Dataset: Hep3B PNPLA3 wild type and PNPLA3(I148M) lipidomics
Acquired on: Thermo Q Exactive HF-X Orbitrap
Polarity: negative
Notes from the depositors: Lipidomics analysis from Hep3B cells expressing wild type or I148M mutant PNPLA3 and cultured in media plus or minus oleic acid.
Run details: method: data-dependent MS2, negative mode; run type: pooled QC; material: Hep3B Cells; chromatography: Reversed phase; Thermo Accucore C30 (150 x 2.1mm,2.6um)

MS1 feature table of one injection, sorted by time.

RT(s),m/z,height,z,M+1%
789,797.6028,9.7e4,-,-
789,812.5427,7.3e4,-,-
790,796.5861,6.0e4,-,-
790,704.5238,4.8e4,-,-
791,777.6126,1.3e5,-,-
791,804.6205,8.0e4,-,-
791,864.5742,1.2e5,-,-
792,581.5267,5.9e4,-,-
792,872.5634,1.0e5,-,-
793,725.6413,4.4e4,-,-
793,899.5826,8.7e4,-,-
793,1028.8687,7.1e4,-,-
793,293.1754,4.3e4,-,-
793,865.5779,7.6e4,-,-
794,816.5694,7.2e4,-,-
794,836.5415,5.8e4,-,-
794,375.0521,5.1e4,-,-
796,863.5650,1.0e5,-,-
796,302.8230,5.4e4,-,-
796,230.9856,4.9e4,-,-
796,778.6160,4.3e4,-,-
796,878.5138,9.1e4,-,-
796,743.5029,5.9e4,-,-
797,1379.8403,9.4e4,1,77
797,803.5648,6.9e4,-,-
797,966.5658,6.8e4,-,-
797,581.5255,5.0e4,-,-
797,1528.1308,4.2e4,-,-
797,214.6312,7.2e4,-,-
797,736.6802,5.2e4,-,-
797,748.4683,4.9e4,-,-
798,804.6204,5.7e4,-,-
798,879.5181,5.2e4,-,-
798,1529.1345,4.7e4,-,-
799,750.5402,5.2e4,-,-
799,1193.7608,6.0e4,-,-
800,730.6189,5.4e4,-,-
800,775.5925,3.4e4,-,-
800,801.5722,8.5e4,-,-
800,1480.8878,7.0e4,1,107
